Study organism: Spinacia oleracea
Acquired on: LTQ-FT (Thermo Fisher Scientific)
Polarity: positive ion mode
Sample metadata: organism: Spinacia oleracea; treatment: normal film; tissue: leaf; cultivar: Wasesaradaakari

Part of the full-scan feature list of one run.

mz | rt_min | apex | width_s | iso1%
176.122 | 6.60 | 7.6e4 | 7 | -
425.278 | 6.60 | 7.4e4 | 9 | -
394.902 | 6.60 | 7.3e4 | 10 | -
921.417 | 6.60 | 7.2e4 | 10 | -
1382.095 | 6.60 | 7.2e4 | 7 | -
1105.692 | 6.60 | 7.0e4 | 10 | -
236.168 | 6.60 | 5.1e4 | 7 | -
624.358 | 6.60 | 4.8e4 | 9 | -
368.575 | 6.60 | 4.3e4 | 10 | -
118.086 | 6.60 | 4.0e4 | 7 | -
327.711 | 6.60 | 3.6e4 | 14 | -
235.166 | 6.63 | 6.8e5 | 11 | 18
552.858 | 6.63 | 9.5e4 | 10 | -
614.272 | 6.63 | 7.4e4 | 12 | -
502.598 | 6.63 | 6.9e4 | 12 | -
552.847 | 6.63 | 6.3e4 | 10 | -
460.716 | 6.63 | 5.1e4 | 10 | -
394.897 | 6.63 | 5.0e4 | 12 | -
425.271 | 6.63 | 4.8e4 | 9 | -
502.591 | 6.63 | 4.7e4 | 16 | -
368.569 | 6.63 | 3.6e4 | 10 | -
691.053 | 6.66 | 7.4e4 | 14 | -
789.770 | 6.66 | 6.0e4 | 14 | -
394.893 | 6.66 | 4.9e4 | 12 | -
460.709 | 6.66 | 4.7e4 | 12 | -
921.396 | 6.66 | 4.3e4 | 20 | -
685.241 | 6.69 | 5.6e4 | 7 | -
376.038 | 6.69 | 4.0e4 | 11 | -
723.196 | 6.69 | 4.0e4 | 6 | -
810.415 | 6.75 | 6.9e4 | 12 | 74
427.096 | 6.81 | 1.2e5 | 7 | -
430.192 | 6.81 | 3.9e4 | 8 | -
293.063 | 6.84 | 9.7e4 | 6 | -
547.164 | 6.84 | 8.9e4 | 6 | -
691.085 | 6.84 | 6.6e4 | 6 | -
614.300 | 6.84 | 6.2e4 | 6 | -
552.871 | 6.84 | 5.9e4 | 8 | -
394.913 | 6.84 | 4.0e4 | 8 | -
233.150 | 6.84 | 3.4e4 | 8 | -
370.171 | 6.86 | 4.4e5 | 6 | 14
231.134 | 6.86 | 2.8e5 | 6 | 11
635.180 | 6.86 | 8.4e4 | 6 | -
255.108 | 6.86 | 6.7e4 | 7 | -
552.858 | 6.86 | 5.3e4 | 8 | -
400.182 | 6.86 | 3.6e4 | 8 | -
394.900 | 6.86 | 3.5e4 | 8 | -
460.716 | 6.86 | 3.5e4 | 8 | -
458.187 | 6.89 | 6.7e5 | 8 | 20
800.304 | 6.89 | 1.7e5 | 5 | 27
1142.422 | 6.89 | 7.9e4 | 5 | -
614.272 | 6.89 | 5.2e4 | 10 | -
1065.314 | 6.89 | 4.6e4 | 5 | -
552.847 | 6.89 | 4.4e4 | 8 | -
1027.357 | 6.95 | 6.5e4 | 17 | -
487.166 | 6.98 | 6.6e4 | 11 | 18
1369.475 | 6.98 | 4.1e4 | 15 | 56
325.113 | 7.01 | 5.5e5 | 11 | 11
381.080 | 7.01 | 1.5e5 | 25 | 15
649.219 | 7.01 | 1.2e5 | 11 | 26
723.197 | 7.10 | 1.2e5 | 13 | 25
702.268 | 7.10 | 6.1e4 | 13 | 28
360.150 | 7.13 | 8.7e4 | 22 | 18
685.241 | 7.16 | 3.9e5 | 8 | 26
343.124 | 7.16 | 2.1e5 | 19 | 11
667.231 | 7.16 | 1.2e5 | 9 | 31
505.177 | 7.16 | 6.2e4 | 22 | 19
1189.411 | 7.16 | 5.7e4 | 10 | 47
847.294 | 7.20 | 9.0e4 | 9 | 33
522.204 | 7.20 | 6.6e4 | 11 | 21
885.250 | 7.20 | 5.3e4 | 9 | 28
864.321 | 7.20 | 4.4e4 | 9 | 27
1047.305 | 7.20 | 4.2e4 | 11 | 46
1009.349 | 7.20 | 3.5e4 | 9 | 39
543.133 | 7.23 | 1.6e5 | 11 | 19
287.124 | 7.23 | 6.0e4 | 7 | -
235.181 | 7.23 | 5.3e4 | 24 | 16
629.241 | 7.23 | 4.1e4 | 6 | -
348.071 | 7.29 | 3.1e5 | 5 | -
534.146 | 7.29 | 2.6e5 | 5 | 20
664.118 | 7.29 | 2.4e5 | 5 | -
255.098 | 7.29 | 5.7e4 | 7 | -
325.044 | 7.29 | 4.7e4 | 5 | -
277.103 | 7.29 | 3.5e4 | 5 | -
460.203 | 7.46 | 1.2e5 | 14 | 18
360.150 | 7.64 | 6.1e4 | 38 | 14
235.181 | 7.73 | 5.6e4 | 16 | -
235.181 | 7.85 | 5.9e4 | 22 | -
235.181 | 8.26 | 5.2e4 | 30 | -
308.091 | 8.41 | 5.9e5 | 7 | 9
278.573 | 8.63 | 5.7e4 | 15 | 23
235.181 | 8.72 | 5.2e4 | 19 | -
235.181 | 8.91 | 5.5e4 | 22 | -
235.181 | 9.08 | 5.0e4 | 10 | -
307.083 | 9.22 | 4.1e5 | 30 | 19
308.081 | 9.22 | 3.5e4 | 20 | -
613.160 | 9.28 | 1.3e5 | 30 | 22
235.181 | 9.28 | 5.4e4 | 15 | 21
395.100 | 9.28 | 5.3e4 | 22 | 24
235.181 | 9.44 | 5.5e4 | 16 | 16
235.181 | 9.56 | 5.2e4 | 17 | 17
348.071 | 9.69 | 3.9e4 | 7 | -
308.091 | 9.72 | 9.9e4 | 7 | -
810.416 | 9.78 | 1.5e5 | 179 | -
235.181 | 9.95 | 5.3e4 | 16 | -
811.419 | 9.98 | 5.9e4 | 177 | -
810.917 | 10.12 | 1.3e5 | 179 | -
235.181 | 10.15 | 5.5e4 | 16 | -
235.180 | 10.36 | 5.5e4 | 55 | 19
534.146 | 10.36 | 5.2e4 | 6 | -
308.091 | 10.39 | 4.2e5 | 5 | -
348.071 | 10.39 | 1.6e5 | 7 | -
330.119 | 10.42 | 4.2e4 | 7 | 14
402.088 | 10.51 | 3.4e4 | 20 | -
385.062 | 10.57 | 4.7e4 | 15 | 14
423.018 | 10.66 | 3.9e4 | 22 | 15
390.103 | 10.75 | 4.1e4 | 15 | 13
235.181 | 10.98 | 5.4e4 | 53 | 17
423.018 | 11.17 | 3.5e4 | 22 | 13
385.062 | 11.20 | 3.6e4 | 15 | 20
235.181 | 11.64 | 5.4e4 | 24 | -
235.181 | 11.97 | 5.7e4 | 25 | -
332.134 | 12.00 | 6.0e4 | 5 | -
348.071 | 12.03 | 3.8e4 | 6 | -
307.083 | 12.08 | 1.4e6 | 8 | 19
613.160 | 12.08 | 5.1e5 | 8 | 20
308.082 | 12.08 | 8.6e4 | 8 | 28
153.542 | 12.08 | 5.3e4 | 8 | -
394.092 | 12.08 | 4.6e4 | 8 | 26
403.097 | 12.08 | 3.5e4 | 6 | -
330.060 | 12.25 | 1.5e5 | 7 | 2
235.181 | 12.31 | 5.8e4 | 18 | -
245.077 | 12.34 | 3.8e4 | 13 | -
235.181 | 12.44 | 4.8e4 | 13 | -
346.055 | 12.47 | 9.1e4 | 14 | 7
321.166 | 12.56 | 3.4e4 | 9 | -
235.181 | 12.62 | 6.6e4 | 14 | -
348.070 | 12.71 | 3.6e4 | 11 | -
235.181 | 12.77 | 6.5e4 | 33 | 22
182.081 | 12.79 | 3.8e4 | 12 | -
268.104 | 13.08 | 1.2e6 | 7 | 9
134.052 | 13.08 | 3.7e4 | 7 | -
284.099 | 13.39 | 1.8e5 | 9 | 9
235.181 | 13.42 | 6.7e4 | 28 | -
323.070 | 13.49 | 3.6e4 | 7 | -
235.181 | 13.55 | 6.8e4 | 12 | -
325.140 | 13.55 | 3.9e4 | 7 | -
727.183 | 13.60 | 1.1e6 | 8 | 29
363.591 | 13.60 | 3.9e4 | 6 | 25
655.171 | 13.63 | 4.7e4 | 8 | -
627.259 | 13.78 | 4.1e4 | 16 | -
731.300 | 13.81 | 5.5e4 | 16 | 113
626.972 | 13.81 | 5.4e4 | 13 | -
627.116 | 13.81 | 5.3e4 | 16 | -
731.467 | 13.81 | 4.9e4 | 16 | 79
334.161 | 13.94 | 4.4e4 | 8 | -
551.152 | 14.51 | 7.9e4 | 9 | 23
235.181 | 14.79 | 8.9e4 | 7 | -
198.113 | 14.82 | 3.7e4 | 7 | -
235.181 | 14.85 | 8.8e4 | 19 | -
166.086 | 15.17 | 6.1e4 | 7 | 7
207.113 | 15.20 | 3.5e4 | 13 | -
235.181 | 15.35 | 9.5e4 | 17 | 16
651.453 | 15.38 | 3.8e4 | 8 | -
384.115 | 15.44 | 5.2e4 | 9 | -
235.181 | 15.54 | 9.3e4 | 17 | -
434.725 | 16.27 | 3.8e4 | 8 | 41
645.251 | 16.72 | 7.3e4 | 8 | 31
235.181 | 16.75 | 1.1e5 | 80 | 17
903.232 | 16.91 | 2.4e5 | 13 | 41
235.181 | 16.96 | 1.0e5 | 27 | -
465.202 | 16.99 | 1.3e5 | 7 | 18
594.242 | 16.99 | 7.6e4 | 7 | 26
337.151 | 17.02 | 4.4e4 | 5 | -
336.817 | 17.05 | 6.9e4 | 9 | 53
336.817 | 17.08 | 1.1e5 | 12 | 33
346.161 | 17.08 | 1.0e5 | 12 | 44
460.091 | 17.14 | 3.6e4 | 9 | -
288.135 | 17.26 | 5.6e4 | 9 | 16
255.091 | 17.39 | 3.5e4 | 7 | -
965.280 | 17.48 | 7.1e4 | 7 | 51
307.806 | 17.51 | 1.9e5 | 7 | 44
298.463 | 17.51 | 1.5e5 | 7 | 42
447.190 | 17.51 | 4.4e4 | 7 | 52
656.745 | 17.51 | 4.3e4 | 9 | -
461.206 | 17.51 | 4.0e4 | 5 | 40
656.945 | 17.51 | 3.9e4 | 7 | -
547.622 | 17.51 | 3.7e4 | 9 | -
811.419 | 17.65 | 8.4e4 | 511 | -
633.517 | 17.68 | 3.6e5 | 8 | 3
633.717 | 17.68 | 2.8e5 | 8 | 2
633.316 | 17.68 | 2.0e5 | 8 | 21
633.918 | 17.68 | 1.8e5 | 8 | -
205.097 | 17.68 | 1.1e5 | 7 | 13
634.118 | 17.68 | 8.7e4 | 8 | -
791.393 | 17.68 | 3.5e4 | 8 | 120
791.644 | 17.71 | 5.9e4 | 8 | 56
657.167 | 18.12 | 1.1e5 | 8 | 32
288.134 | 18.24 | 4.4e4 | 8 | -
645.251 | 18.24 | 3.7e4 | 9 | -
833.237 | 18.27 | 1.1e5 | 8 | 33
810.416 | 18.34 | 2.2e5 | 439 | -
341.162 | 18.49 | 5.1e4 | 8 | -
540.613 | 18.49 | 3.4e4 | 131 | -
235.181 | 18.52 | 1.2e5 | 9 | 16
691.072 | 18.52 | 3.5e4 | 16 | -
614.289 | 18.52 | 3.5e4 | 11 | -
331.485 | 18.54 | 7.2e5 | 7 | 55
496.725 | 18.54 | 2.1e5 | 6 | 41
345.161 | 18.54 | 6.3e4 | 6 | -
691.061 | 18.54 | 4.4e4 | 6 | -
552.853 | 18.54 | 3.6e4 | 9 | -
340.829 | 18.57 | 1.0e6 | 7 | 47
510.741 | 18.57 | 1.6e5 | 7 | 45
614.279 | 18.57 | 4.1e4 | 7 | -
341.495 | 18.57 | 3.7e4 | 9 | 41
170.414 | 18.57 | 3.5e4 | 6 | -
965.280 | 18.62 | 4.2e4 | 8 | 47
951.264 | 18.62 | 3.8e4 | 8 | 45
408.180 | 18.64 | 4.7e5 | 8 | 16
607.203 | 18.64 | 3.8e4 | 8 | 32
1048.387 | 18.78 | 4.8e5 | 7 | 172
524.525 | 18.78 | 4.2e4 | 7 | -
524.358 | 18.78 | 4.0e4 | 7 | 60
607.204 | 18.84 | 4.0e4 | 7 | 36
235.181 | 18.90 | 9.7e4 | 7 | -
408.180 | 18.92 | 4.0e5 | 9 | 18
819.220 | 18.98 | 4.4e4 | 7 | 43
1289.365 | 19.08 | 5.2e4 | 10 | 71
1043.055 | 19.32 | 4.6e5 | 7 | 181
521.692 | 19.32 | 3.6e4 | 7 | -
803.226 | 19.35 | 5.5e4 | 7 | 31
965.280 | 19.35 | 4.6e4 | 5 | 36
1127.312 | 19.42 | 4.0e5 | 10 | 52
995.269 | 19.67 | 6.5e4 | 10 | 42
469.192 | 19.74 | 8.5e4 | 8 | 24
1001.373 | 19.74 | 8.2e4 | 8 | 127
759.200 | 19.77 | 9.7e4 | 8 | 34
1019.381 | 19.77 | 4.3e4 | 6 | 172
235.181 | 19.80 | 1.5e5 | 84 | 20
357.119 | 19.80 | 4.2e4 | 8 | -
691.086 | 19.84 | 4.0e4 | 8 | -
614.301 | 19.84 | 3.8e4 | 11 | -
552.870 | 19.84 | 3.4e4 | 17 | -
785.522 | 19.84 | 3.3e4 | 19 | 84
789.208 | 19.87 | 9.5e6 | 9 | 23
263.076 | 19.87 | 2.5e5 | 9 | -
982.369 | 19.87 | 2.1e5 | 9 | 140
394.611 | 19.87 | 1.2e5 | 9 | -
642.974 | 19.87 | 7.3e4 | 13 | -
642.792 | 19.87 | 6.4e4 | 13 | -
643.247 | 19.87 | 4.0e4 | 7 | -
642.702 | 19.87 | 3.4e4 | 11 | -
394.604 | 19.90 | 3.4e5 | 9 | 29
707.272 | 19.90 | 9.5e4 | 11 | -
263.074 | 19.90 | 9.2e4 | 9 | 44
657.169 | 19.90 | 6.6e4 | 9 | -
643.065 | 19.90 | 6.3e4 | 13 | -
643.156 | 19.90 | 6.1e4 | 11 | -
691.062 | 19.90 | 4.2e4 | 25 | -
1245.104 | 19.90 | 3.3e4 | 7 | 153
707.171 | 19.93 | 9.9e4 | 15 | -
642.884 | 19.93 | 9.3e4 | 11 | -
706.970 | 19.93 | 7.3e4 | 15 | 46
707.071 | 19.93 | 7.2e4 | 17 | -
589.394 | 19.93 | 4.9e4 | 7 | -
614.278 | 19.93 | 4.6e4 | 11 | -
589.644 | 19.93 | 4.2e4 | 15 | -
613.272 | 19.96 | 4.5e4 | 8 | -
883.588 | 19.96 | 4.3e4 | 11 | -
706.870 | 19.96 | 3.8e4 | 9 | 115
1000.375 | 19.99 | 2.9e5 | 8 | 175
785.411 | 19.99 | 4.6e4 | 13 | 101
785.635 | 19.99 | 4.5e4 | 10 | -
235.181 | 20.02 | 1.4e5 | 35 | -
1127.313 | 20.02 | 6.5e4 | 8 | 47
461.166 | 20.02 | 3.9e4 | 10 | -
995.268 | 20.06 | 4.0e5 | 8 | 47
387.202 | 20.13 | 6.5e4 | 10 | -
494.218 | 20.13 | 3.6e4 | 12 | 26
1141.328 | 20.16 | 2.5e5 | 8 | 61
713.230 | 20.16 | 3.6e4 | 12 | -
971.121 | 20.16 | 3.5e4 | 14 | -
777.000 | 20.19 | 1.0e5 | 17 | 58
776.799 | 20.19 | 5.8e4 | 11 | 153
647.501 | 20.19 | 5.6e4 | 12 | -
706.273 | 20.19 | 5.1e4 | 17 | -
598.079 | 20.19 | 3.9e4 | 13 | -
598.001 | 20.19 | 3.5e4 | 21 | -
648.086 | 20.19 | 3.4e4 | 19 | 40
706.547 | 20.23 | 1.8e5 | 11 | -
647.835 | 20.23 | 1.6e5 | 13 | -
647.752 | 20.23 | 1.5e5 | 9 | -
706.638 | 20.23 | 1.4e5 | 17 | -
777.100 | 20.23 | 1.2e5 | 17 | -
647.668 | 20.23 | 1.2e5 | 11 | 76
647.919 | 20.23 | 1.1e5 | 13 | -
706.729 | 20.23 | 1.0e5 | 17 | -
706.364 | 20.23 | 9.1e4 | 13 | -
776.900 | 20.23 | 8.2e4 | 14 | 98
863.223 | 20.23 | 7.6e4 | 11 | -
863.333 | 20.23 | 7.6e4 | 14 | -
863.556 | 20.23 | 5.3e4 | 17 | -
971.250 | 20.23 | 3.9e4 | 10 | -
597.847 | 20.23 | 3.7e4 | 11 | -
706.456 | 20.25 | 1.2e5 | 13 | -
777.200 | 20.25 | 1.0e5 | 13 | -
706.820 | 20.25 | 8.6e4 | 15 | -
706.911 | 20.25 | 5.8e4 | 11 | -
863.666 | 20.25 | 5.6e4 | 13 | -
863.110 | 20.25 | 4.8e4 | 11 | 146
1005.715 | 20.28 | 5.7e4 | 7 | 133
647.584 | 20.32 | 8.4e4 | 19 | -
598.156 | 20.32 | 3.5e4 | 13 | -
563.234 | 20.35 | 3.8e5 | 10 | 28
580.261 | 20.35 | 4.9e4 | 10 | 32
235.181 | 20.38 | 1.3e5 | 31 | 15
1009.285 | 20.38 | 7.5e4 | 8 | 55
1127.313 | 20.41 | 5.0e4 | 10 | 50
906.635 | 20.48 | 4.5e4 | 8 | -
811.920 | 20.48 | 3.5e4 | 50 | -
503.250 | 20.51 | 5.4e4 | 8 | 21
1171.337 | 20.57 | 7.9e4 | 8 | 47
696.309 | 20.64 | 5.2e4 | 8 | 31
773.215 | 20.67 | 5.7e5 | 8 | 34
610.273 | 20.74 | 3.9e4 | 8 | -
803.224 | 20.77 | 1.4e7 | 8 | 28
267.748 | 20.77 | 4.1e5 | 8 | -
401.612 | 20.77 | 3.5e5 | 9 | 40
401.619 | 20.77 | 1.8e5 | 8 | -
671.184 | 20.77 | 1.4e5 | 9 | 32
431.192 | 20.77 | 4.9e4 | 8 | -
1395.471 | 20.77 | 4.9e4 | 6 | -
691.051 | 20.77 | 4.1e4 | 25 | -
347.077 | 20.77 | 4.0e4 | 8 | -
402.122 | 20.77 | 4.0e4 | 8 | -
589.193 | 20.77 | 3.9e4 | 10 | -
235.181 | 20.80 | 1.6e5 | 27 | 17
614.273 | 20.80 | 4.0e4 | 15 | -
789.769 | 20.80 | 3.4e4 | 27 | -
552.848 | 20.80 | 3.3e4 | 15 | -
1459.393 | 20.83 | 1.2e5 | 7 | 68
657.166 | 20.86 | 5.4e6 | 7 | 25
1313.332 | 20.86 | 2.1e5 | 7 | 57
328.583 | 20.86 | 1.8e5 | 7 | -
219.060 | 20.86 | 1.3e5 | 5 | -
328.588 | 20.86 | 6.7e4 | 7 | -
593.246 | 20.92 | 1.3e5 | 8 | 28
607.204 | 20.92 | 7.3e4 | 9 | -
610.273 | 20.92 | 4.9e4 | 8 | 34
1141.330 | 20.95 | 3.8e4 | 10 | 58
1047.404 | 20.99 | 9.6e4 | 6 | 8
685.162 | 20.99 | 5.3e4 | 8 | -
1122.067 | 20.99 | 4.5e4 | 8 | -
1122.147 | 20.99 | 4.3e4 | 12 | -
1208.469 | 20.99 | 3.9e4 | 8 | -
1009.284 | 21.02 | 4.8e5 | 8 | 46
569.322 | 21.02 | 7.3e4 | 8 | -
1047.468 | 21.02 | 5.5e4 | 10 | -
982.000 | 21.02 | 4.2e4 | 10 | 18
1122.219 | 21.02 | 4.1e4 | 8 | -
1047.271 | 21.02 | 3.5e4 | 10 | 113
1122.005 | 21.02 | 3.4e4 | 10 | 83
1122.289 | 21.06 | 3.9e4 | 10 | -
982.316 | 21.06 | 3.4e4 | 12 | -
1047.339 | 21.06 | 3.3e4 | 12 | 181
607.203 | 21.13 | 1.4e5 | 10 | 32
751.246 | 21.16 | 1.3e5 | 8 | 39
651.251 | 21.19 | 7.0e4 | 8 | 28
633.240 | 21.19 | 5.9e4 | 8 | 32
467.159 | 21.26 | 4.7e4 | 8 | 21
995.268 | 21.29 | 5.5e4 | 10 | 52
681.262 | 21.39 | 7.5e4 | 12 | 30
743.168 | 21.42 | 6.0e4 | 8 | 27
935.245 | 21.45 | 1.4e6 | 8 | 38
235.181 | 21.45 | 1.1e5 | 10 | 19
467.622 | 21.45 | 7.2e4 | 8 | 36
1273.313 | 21.52 | 5.5e4 | 8 | 55
649.235 | 21.52 | 3.7e4 | 10 | -
787.195 | 21.58 | 4.3e4 | 8 | -
965.258 | 21.62 | 6.6e5 | 8 | 44
633.240 | 21.69 | 2.2e5 | 8 | 27
235.181 | 21.69 | 1.5e5 | 38 | -
668.277 | 21.69 | 3.3e4 | 8 | -
599.199 | 21.72 | 3.7e4 | 9 | -
935.244 | 21.76 | 2.5e6 | 9 | 38
451.218 | 21.76 | 1.4e5 | 9 | 21
467.622 | 21.76 | 1.4e5 | 9 | 32
289.165 | 21.76 | 6.3e4 | 9 | 18
468.245 | 21.76 | 5.1e4 | 9 | -
627.157 | 21.79 | 1.2e5 | 10 | 28
649.235 | 21.79 | 6.3e4 | 8 | 31
525.182 | 21.86 | 5.2e4 | 8 | 17
235.181 | 21.90 | 1.4e5 | 14 | -
641.173 | 21.90 | 5.7e4 | 8 | -
965.256 | 22.00 | 3.0e6 | 8 | 37
482.627 | 22.00 | 1.7e5 | 8 | 31
321.758 | 22.00 | 3.5e4 | 6 | -
969.432 | 22.03 | 1.4e5 | 8 | 16
969.181 | 22.03 | 1.2e5 | 8 | 86
837.248 | 22.03 | 1.2e5 | 9 | 33
